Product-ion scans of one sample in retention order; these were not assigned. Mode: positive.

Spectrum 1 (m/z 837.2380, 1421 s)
146.982 122
149.045 65
355.071 100
356.071 139
357.069 247
358.069 200
653.604 482
654.617 779
777.598 509
778.609 999

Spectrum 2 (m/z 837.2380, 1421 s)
283.080 26
355.076 56
356.099 83
357.095 134
358.081 108
359.093 59
506.151 23
654.688 50
777.892 149
778.685 999

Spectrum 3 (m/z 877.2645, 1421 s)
180.083 285
577.768 436
735.832 999
736.765 332
791.579 229
817.808 460
818.844 671
859.133 206
859.872 388
860.750 258

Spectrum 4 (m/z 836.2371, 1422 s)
149.045 517
221.085 519
281.052 354
283.049 325
301.060 328
355.070 465
356.070 524
357.068 999
358.069 351
652.602 479

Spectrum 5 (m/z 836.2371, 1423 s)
281.021 134
283.026 185
355.089 453
356.103 424
357.091 999
358.080 383
359.120 272
505.117 134
776.747 686
777.714 237

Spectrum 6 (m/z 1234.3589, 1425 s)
837.908 538
838.877 310
841.145 619
1053.113 285
1150.853 504
1173.328 251
1174.960 252
1175.881 605
1217.107 999
1218.136 314

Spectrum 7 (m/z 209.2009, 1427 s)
113.104 12
135.128 10
148.994 999
151.100 13
163.146 21
167.028 522
181.186 14
191.043 875

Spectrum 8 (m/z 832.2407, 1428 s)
149.045 318
221.085 449
225.044 172
281.052 391
285.010 220
299.062 380
341.019 225
355.071 999
359.029 221
415.037 214

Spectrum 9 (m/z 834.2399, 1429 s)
149.045 573
184.074 741
221.085 651
281.052 448
283.050 267
285.010 288
299.062 444
355.071 999
356.071 473
357.068 656

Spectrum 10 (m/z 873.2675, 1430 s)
575.444 227
689.644 228
690.714 187
812.781 557
813.651 999
814.639 586
827.343 198
829.676 224
854.764 509
855.732 772

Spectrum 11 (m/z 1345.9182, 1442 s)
547.442 565
652.508 493
686.924 440
797.581 521
823.868 628
1261.059 485
1287.933 456
1327.725 788
1328.464 999
1335.179 478

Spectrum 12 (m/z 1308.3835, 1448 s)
355.208 596
846.181 265
889.615 273
1221.301 999
1247.270 292
1249.031 297
1260.365 653
1273.224 518
1274.172 446
1291.640 492

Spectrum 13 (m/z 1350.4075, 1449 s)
835.690 392
1110.672 415
1138.705 496
1210.950 355
1235.561 442
1263.008 469
1283.549 354
1333.243 891
1334.142 999
1350.395 940

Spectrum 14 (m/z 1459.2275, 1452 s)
842.529 816
867.640 368
868.562 999
869.578 997
894.676 504
895.635 310
1178.738 452
1204.914 345
1323.355 355
1337.305 327

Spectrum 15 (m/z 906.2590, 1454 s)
149.045 460
221.085 646
225.043 397
281.052 461
285.010 315
299.062 402
341.018 692
355.071 999
359.029 693
429.089 299

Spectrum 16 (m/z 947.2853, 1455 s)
418.117 375
430.107 481
572.738 455
680.778 465
864.841 411
886.914 585
911.583 388
928.850 999
929.973 585
938.773 652

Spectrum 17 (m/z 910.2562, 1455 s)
343.035 205
355.103 293
356.098 270
357.086 446
358.101 166
429.105 367
430.103 525
431.109 999
432.092 466
433.092 341

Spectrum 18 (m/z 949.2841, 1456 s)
419.503 103
510.562 100
530.496 119
863.759 999
864.797 466
888.912 130
904.531 100
925.871 130
933.780 99
937.079 140

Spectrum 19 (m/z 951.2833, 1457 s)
675.579 332
777.721 431
834.598 402
865.788 999
866.722 346
891.696 764
892.862 426
893.688 379
933.019 417
933.856 688

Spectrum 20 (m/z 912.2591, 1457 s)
217.849 607
897.207 999

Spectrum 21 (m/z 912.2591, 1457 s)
343.061 295
357.112 584
358.103 432
359.089 323
429.123 255
430.194 451
431.156 999
432.131 929
433.123 787
434.116 330

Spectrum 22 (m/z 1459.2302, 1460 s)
1160.223 143
1234.171 298
1248.221 418
1321.403 182
1322.250 554
1335.442 262
1336.270 999
1352.222 187
1410.117 513
1426.413 133

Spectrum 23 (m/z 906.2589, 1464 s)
149.045 472
221.085 719
225.043 411
281.052 452
285.010 322
299.062 430
341.018 723
355.071 999
359.029 737
429.089 326

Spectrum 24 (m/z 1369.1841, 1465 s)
521.536 96
795.490 230
823.587 62
849.579 236
1161.083 88
1175.139 55
1248.308 70
1249.134 327
1337.076 999
1352.777 62

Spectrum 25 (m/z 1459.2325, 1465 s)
971.933 282
1014.050 463
1147.104 452
1213.638 358
1234.974 324
1250.385 340
1323.200 289
1324.473 364
1338.222 999
1426.404 476

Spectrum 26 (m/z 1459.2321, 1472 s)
841.529 758
867.637 898
869.670 999
885.711 276
895.732 433
1161.337 275
1205.865 819
1235.244 250
1323.163 517
1425.523 238

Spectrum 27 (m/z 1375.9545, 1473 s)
549.613 670
575.574 369
809.881 472
1119.982 404
1121.395 432
1315.524 446
1327.633 424
1356.458 347
1357.197 999
1358.230 920

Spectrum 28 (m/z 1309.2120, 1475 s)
1027.104 49
1101.105 222
1115.095 111
1187.375 36
1188.341 118
1189.127 473
1276.616 271
1277.239 999
1292.295 55
1293.167 142

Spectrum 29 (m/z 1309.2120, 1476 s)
1026.148 70
1099.323 83
1100.169 241
1113.367 40
1114.264 123
1187.354 119
1188.227 718
1275.773 417
1276.441 999
1292.205 233

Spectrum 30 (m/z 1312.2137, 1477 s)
1102.159 66
1103.145 183
1117.149 121
1189.262 60
1190.313 118
1191.188 624
1205.046 48
1279.038 999
1294.260 58
1295.223 230

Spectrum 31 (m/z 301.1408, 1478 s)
151.056 136
171.165 219
213.174 269
243.112 168
245.244 210
255.267 322
265.213 142
283.318 999
284.286 136
301.145 768

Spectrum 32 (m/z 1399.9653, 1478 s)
822.496 901
823.557 999
824.679 845
849.620 620
850.622 662
851.613 771
852.610 793
1188.122 947
1276.164 855
1292.344 417

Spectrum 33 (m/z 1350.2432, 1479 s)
1020.882 512
1191.191 503
1242.195 427
1261.888 538
1263.189 635
1275.642 559
1305.530 515
1318.196 484
1325.030 939
1334.330 999

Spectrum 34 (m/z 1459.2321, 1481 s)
885.702 228
1234.314 249
1248.336 582
1321.577 203
1322.335 281
1335.592 290
1336.327 999
1352.255 207
1410.336 343
1424.430 376

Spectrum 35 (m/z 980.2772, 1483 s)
149.045 859
221.085 983
225.043 656
281.052 999
285.010 414
299.062 918
341.018 922
355.071 968
359.029 864
415.038 511

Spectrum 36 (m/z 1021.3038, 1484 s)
605.755 551
664.600 999
721.222 429
836.436 393
839.911 361
848.211 304
956.778 294
962.784 411
1004.052 827
1011.782 411

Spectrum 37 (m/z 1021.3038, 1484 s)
663.768 999
719.833 149
783.999 137
815.093 134
839.947 227
891.856 161
945.740 181
977.903 147
982.850 221
1003.218 545

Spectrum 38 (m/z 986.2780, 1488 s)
281.053 673
282.063 525
283.051 919
357.097 615
431.100 999
432.102 896
433.131 849
505.165 787
506.155 680
507.165 734

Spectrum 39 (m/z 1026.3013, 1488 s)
281.227 834
482.400 291
678.346 270
842.860 455
881.671 286
966.208 999
967.158 961
983.719 407
996.770 377
1008.924 760

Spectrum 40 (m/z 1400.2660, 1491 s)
1100.969 166
1175.213 147
1188.470 175
1189.242 437
1263.374 142
1275.777 149
1276.603 257
1277.264 999
1292.952 218
1365.441 122

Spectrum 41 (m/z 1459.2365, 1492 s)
867.602 999
869.641 948
884.676 364
885.605 764
886.689 378
887.689 273
895.432 272
899.620 326
1205.957 742
1298.297 261

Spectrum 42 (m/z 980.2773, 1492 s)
149.045 858
221.085 927
225.043 643
281.051 999
285.010 414
299.062 924
341.018 965
355.070 984
359.029 915
415.037 502

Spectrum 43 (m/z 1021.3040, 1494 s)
663.700 999
719.805 402
861.487 128
878.669 126
891.782 133
936.943 148
949.717 161
961.067 286
1002.796 478
1003.795 228

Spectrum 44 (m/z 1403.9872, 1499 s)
576.640 536
852.614 606
855.975 421
1274.152 500
1279.475 439
1280.386 999
1316.203 529
1344.279 798
1385.996 682
1387.473 681

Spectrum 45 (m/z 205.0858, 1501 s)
147.004 133
149.132 134
159.116 197
163.078 130
163.112 199
163.967 142
177.091 135
177.127 162
187.112 214
205.087 999

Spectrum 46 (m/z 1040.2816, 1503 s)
149.045 683
221.085 826
225.043 658
239.095 298
281.051 856
285.010 405
299.062 808
341.018 559
355.070 999
359.029 579

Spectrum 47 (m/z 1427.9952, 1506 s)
575.648 223
576.538 304
577.545 270
578.612 156
835.513 132
849.614 263
850.647 632
851.698 999
852.595 714
853.650 185

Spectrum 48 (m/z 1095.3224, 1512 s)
644.772 608
779.459 329
921.201 464
1013.984 572
1034.872 365
1036.222 539
1040.703 899
1048.042 433
1055.003 515
1077.191 999

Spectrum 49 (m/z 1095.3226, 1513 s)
550.196 353
651.112 416
820.868 402
870.673 354
981.790 382
1071.708 429
1074.914 999
1077.131 332
1078.181 863
1080.716 401

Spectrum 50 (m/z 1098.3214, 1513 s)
410.350 476
955.805 593
959.346 432
1045.216 458
1062.153 689
1074.960 517
1076.236 718
1080.253 949
1081.027 999
1088.551 475

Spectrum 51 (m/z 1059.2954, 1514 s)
281.037 364
283.074 340
355.084 598
356.119 706
357.092 999
358.094 544
431.120 393
432.133 363
505.139 374
506.153 307

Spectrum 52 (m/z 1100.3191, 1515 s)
429.175 290
767.927 266
1027.009 255
1042.344 252
1055.302 263
1072.032 337
1075.106 460
1077.204 277
1082.466 999
1083.319 261

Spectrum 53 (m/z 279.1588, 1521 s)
149.024 999
279.157 116

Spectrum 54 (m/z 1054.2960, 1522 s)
149.045 583
221.085 744
225.044 586
281.052 697
285.010 373
299.062 610
341.019 562
355.071 999
359.030 468
415.039 301

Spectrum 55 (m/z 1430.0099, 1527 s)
576.599 263
577.591 323
578.676 236
579.681 251
849.599 198
850.588 572
851.771 999
852.679 859
853.588 812
854.676 446

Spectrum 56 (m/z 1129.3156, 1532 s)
149.045 852
221.085 999
225.043 724
281.052 858
285.010 540
299.062 715
341.019 747
355.071 940
356.071 397
359.029 684

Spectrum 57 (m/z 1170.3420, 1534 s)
601.654 930
969.550 396
973.006 515
1086.708 627
1111.084 999
1114.010 370
1115.226 661
1131.254 350
1135.339 636
1154.107 478

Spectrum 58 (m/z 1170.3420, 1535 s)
861.934 447
889.025 478
892.444 382
932.957 961
1110.203 309
1118.409 543
1120.771 999
1134.612 942
1139.812 378
1153.083 367

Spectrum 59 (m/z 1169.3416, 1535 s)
446.008 332
447.523 473
509.123 292
584.568 376
639.852 526
757.975 333
1110.911 334
1113.950 999
1134.351 407
1151.239 781

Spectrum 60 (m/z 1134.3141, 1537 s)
355.084 490
356.096 442
357.068 876
358.063 431
359.070 374
429.101 395
430.108 542
431.089 999
432.105 629
433.083 502

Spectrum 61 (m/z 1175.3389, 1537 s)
281.048 956
556.249 643
565.230 864
745.435 617
961.517 762
1082.444 952
1132.948 599
1136.041 999
1157.963 923
1159.243 869

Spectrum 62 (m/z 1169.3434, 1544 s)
489.521 100
974.860 116
1096.246 203
1107.664 111
1110.223 314
1114.027 999
1114.950 459
1135.038 137
1152.260 543
1152.976 453

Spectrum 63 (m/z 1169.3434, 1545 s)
697.501 95
1010.892 90
1037.935 140
1071.773 118
1084.559 174
1109.548 125
1113.961 999
1133.411 143
1151.232 287
1152.042 214

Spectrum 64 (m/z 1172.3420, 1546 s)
889.427 181
1095.998 185
1098.300 175
1112.158 446
1114.273 419
1115.881 999
1135.920 194
1142.868 199
1154.026 997
1155.133 745

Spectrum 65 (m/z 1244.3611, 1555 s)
834.903 231
881.185 308
916.093 286
962.529 358
1113.511 245
1175.699 589
1186.803 273
1189.588 999
1215.092 224
1227.344 263

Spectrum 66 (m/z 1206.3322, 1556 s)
281.050 489
341.084 360
355.065 779
356.078 621
357.171 632
429.085 973
430.118 587
431.092 999
504.095 375
505.124 519

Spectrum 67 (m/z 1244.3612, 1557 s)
455.308 700
1044.206 393
1053.104 495
1111.428 645
1187.261 999
1209.071 768
1226.025 303
1227.360 682
1233.574 357
1239.774 580

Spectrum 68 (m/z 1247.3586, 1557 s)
755.834 673
851.555 531
896.008 564
1058.090 700
1109.836 590
1187.451 999
1208.260 744
1209.935 962
1229.386 778
1240.646 973

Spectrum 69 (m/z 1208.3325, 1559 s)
343.013 448
357.133 763
429.102 411
430.095 636
431.161 999
432.142 587
433.143 443
505.217 493
506.224 441
507.252 445

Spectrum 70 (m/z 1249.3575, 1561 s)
1046.923 192
1128.344 276
1161.199 176
1177.337 227
1186.913 192
1203.504 202
1209.103 172
1213.052 487
1231.064 999
1231.981 675

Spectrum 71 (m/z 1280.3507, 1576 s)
326.997 309
341.008 489
355.031 999
356.029 465
357.200 519
429.138 650
430.063 644
431.166 775
504.139 400
505.066 429

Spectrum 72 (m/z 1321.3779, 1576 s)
624.787 347
696.600 389
1133.020 782
1191.101 558
1255.944 401
1256.643 555
1263.472 999
1284.962 585
1286.598 279
1301.520 830

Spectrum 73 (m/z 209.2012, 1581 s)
149.013 999
151.150 18
167.001 514
191.027 828

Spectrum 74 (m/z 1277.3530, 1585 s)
281.159 519
355.129 999
357.122 392
429.168 934
430.187 425
503.182 530
504.235 461
505.160 425
1218.377 398
1261.226 536

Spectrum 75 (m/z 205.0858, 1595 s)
110.019 197
121.101 216
147.950 172
149.132 233
159.117 467
163.075 207
163.112 497
177.129 224
202.941 194
205.086 999

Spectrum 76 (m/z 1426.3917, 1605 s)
325.065 208
341.050 455
355.060 914
356.190 268
357.101 188
429.114 999
430.128 500
431.122 260
503.162 442
504.244 236

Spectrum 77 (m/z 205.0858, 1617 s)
127.907 198
159.117 450
162.128 232
163.112 400
163.823 253
177.127 208
187.113 319
202.913 184
205.088 999

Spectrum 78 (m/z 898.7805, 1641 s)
550.577 153
551.576 84
573.605 156
575.581 191
599.632 375
601.600 643
627.638 256
863.878 110
881.094 105
881.912 999

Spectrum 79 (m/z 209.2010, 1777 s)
149.056 999
151.181 21
153.148 12
167.058 446
190.150 54
191.089 837

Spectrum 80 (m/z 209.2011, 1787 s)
149.047 999
153.058 24
167.078 499
191.047 793

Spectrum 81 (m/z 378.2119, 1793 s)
123.133 161
141.170 145
262.054 166
318.272 344
320.261 178
342.136 228
343.234 190
359.385 381
360.322 999
361.311 525

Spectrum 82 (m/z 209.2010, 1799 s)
100.067 17
139.171 46
149.042 999
167.041 451
189.950 31
191.140 675

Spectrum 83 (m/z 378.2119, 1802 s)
235.064 293
236.068 265
253.077 80
261.043 509
262.047 848
279.054 853
280.058 999
298.066 113
360.113 131
360.253 99

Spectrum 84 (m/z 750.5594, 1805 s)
603.674 409
620.468 397
665.256 611
689.522 379
690.607 388
692.642 371
714.282 416
731.623 551
732.672 999
733.613 461

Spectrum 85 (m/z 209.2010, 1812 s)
149.030 999
152.186 11
167.051 482
190.990 782

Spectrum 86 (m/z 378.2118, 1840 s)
99.126 305
111.092 190
123.112 195
318.151 342
319.275 310
320.274 274
342.393 224
359.426 194
360.272 999
361.197 694

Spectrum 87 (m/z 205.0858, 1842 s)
126.032 128
147.003 300
149.096 176
159.117 370
163.075 213
163.111 255
177.092 208
187.113 260
205.087 999

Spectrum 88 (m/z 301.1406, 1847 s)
155.171 276
171.100 147
173.173 184
229.117 243
241.246 149
245.168 190
260.092 175
264.924 145
273.269 243
283.219 999

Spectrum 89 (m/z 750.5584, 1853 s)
479.413 204
493.470 240
629.601 205
665.107 470
689.775 375
690.611 455
692.675 293
731.768 328
732.646 999
733.684 230

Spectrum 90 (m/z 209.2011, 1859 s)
139.081 23
149.032 999
167.113 540
167.950 12
182.185 77
190.160 45
191.098 690

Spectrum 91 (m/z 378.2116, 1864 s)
97.096 178
113.072 181
115.122 238
123.100 236
318.226 312
319.211 242
343.185 323
359.362 486
360.266 999
361.148 679

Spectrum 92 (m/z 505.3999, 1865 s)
329.274 126
417.309 239
445.212 362
447.209 275
461.252 176
469.287 128
486.773 245
487.420 999
488.314 216
496.784 185

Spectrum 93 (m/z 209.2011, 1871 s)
133.090 13
135.169 12
139.162 46
149.025 999
151.169 18
167.016 573
181.131 15
182.237 82
191.065 712

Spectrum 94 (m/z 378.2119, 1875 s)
99.044 94
235.065 302
236.067 195
261.044 572
262.047 795
279.055 665
280.058 999
298.068 114
359.253 94
360.221 100

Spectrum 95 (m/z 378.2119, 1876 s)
99.098 313
123.061 230
262.139 204
318.185 391
334.257 186
342.214 229
343.229 191
359.243 257
360.285 999
361.181 842

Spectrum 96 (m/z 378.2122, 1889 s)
113.123 219
115.129 203
123.094 202
261.059 183
318.171 406
319.380 269
342.319 295
359.419 172
360.262 999
361.276 668

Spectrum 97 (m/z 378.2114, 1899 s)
111.141 196
248.188 161
262.157 159
293.107 172
318.312 388
320.229 210
343.255 216
359.429 345
360.361 999
361.294 741

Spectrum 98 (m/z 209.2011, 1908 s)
149.010 999
151.128 12
163.101 10
166.993 470
190.990 738

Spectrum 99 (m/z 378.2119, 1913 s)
97.130 169
99.107 184
123.071 199
248.178 200
293.012 180
318.102 486
342.178 165
359.190 284
360.315 999
361.214 681

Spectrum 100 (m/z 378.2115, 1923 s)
97.026 159
99.055 214
141.129 272
315.158 164
318.167 410
342.271 205
343.309 195
359.439 206
360.306 999
361.257 424

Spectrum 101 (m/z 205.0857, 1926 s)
106.903 128
121.101 162
135.081 181
147.003 346
147.080 123
159.117 225
161.099 144
163.113 273
177.128 204
205.087 999

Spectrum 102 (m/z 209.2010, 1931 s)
113.071 10
149.016 999
163.189 16
166.997 501
182.206 91
190.093 35
191.059 743

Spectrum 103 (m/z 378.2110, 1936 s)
123.081 84
179.979 73
235.064 182
236.067 184
261.043 479
262.047 712
279.054 802
280.057 999
298.069 131
360.208 107

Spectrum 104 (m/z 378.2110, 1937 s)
99.055 167
123.011 195
290.340 136
293.119 208
318.182 340
320.226 150
342.119 165
343.229 178
360.257 999
361.253 588

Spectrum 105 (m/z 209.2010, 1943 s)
83.095 14
149.023 999
151.147 11
153.157 13
163.211 10
167.054 418
190.988 794

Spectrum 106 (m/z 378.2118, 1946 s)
97.064 109
123.080 114
235.063 146
236.069 197
261.044 431
262.047 647
279.054 677
280.057 999
298.066 144
360.180 105

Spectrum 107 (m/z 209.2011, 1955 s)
139.090 26
149.040 999
152.193 11
163.182 13
167.020 535
191.052 756

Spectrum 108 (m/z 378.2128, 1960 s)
235.064 263
236.068 406
261.044 547
262.047 729
279.054 741
280.058 999
297.065 139
298.069 111
360.174 84
360.223 105

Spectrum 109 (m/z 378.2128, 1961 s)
99.066 271
115.108 336
141.138 274
157.141 414
293.097 312
318.112 482
320.228 268
359.376 475
360.353 999
361.208 923

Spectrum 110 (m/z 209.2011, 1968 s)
139.179 53
149.016 999
151.173 12
153.186 15
163.079 12
167.029 478
190.981 750

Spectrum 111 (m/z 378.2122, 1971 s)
123.081 143
235.064 322
236.069 267
261.044 643
262.047 586
279.054 689
280.058 999
298.071 116
360.207 123
360.261 146

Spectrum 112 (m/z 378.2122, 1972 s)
99.122 296
113.143 234
115.150 274
141.056 258
248.294 305
318.136 271
320.240 214
359.392 282
360.269 999
361.178 484

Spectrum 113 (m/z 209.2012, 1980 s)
148.996 999
151.070 11
153.198 18
167.131 439
182.229 84
191.048 805

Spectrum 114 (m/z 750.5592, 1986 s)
603.776 145
618.949 141
620.546 166
665.275 352
689.697 142
690.608 262
692.536 232
714.356 186
732.512 999
733.548 184

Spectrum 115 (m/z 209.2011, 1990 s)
100.115 13
139.144 42
149.067 999
151.139 11
163.214 26
167.012 490
182.207 71
189.880 29
191.075 753

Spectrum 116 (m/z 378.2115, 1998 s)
97.049 319
101.131 218
115.093 218
123.118 278
248.276 213
290.269 182
293.059 330
318.354 287
360.381 999
361.187 582

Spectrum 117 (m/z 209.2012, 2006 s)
149.083 999
166.991 584
182.217 85
191.040 812

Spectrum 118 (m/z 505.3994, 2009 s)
391.301 128
417.338 186
431.362 163
445.285 488
447.236 367
461.200 135
469.218 190
487.376 999
488.331 438
496.902 291

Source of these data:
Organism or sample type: Homo sapiens
Acquired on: LTQ Orbitrap Velos
Material: hepatocarcinoma cell line cells
Treatment: Ebola virus infection
Extract: chloroform/methanol lipid phase (MPLEx)
Time: 0 h
Method: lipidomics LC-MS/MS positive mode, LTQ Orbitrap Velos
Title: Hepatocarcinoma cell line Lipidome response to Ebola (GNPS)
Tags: omics, lipidomics, Ebola
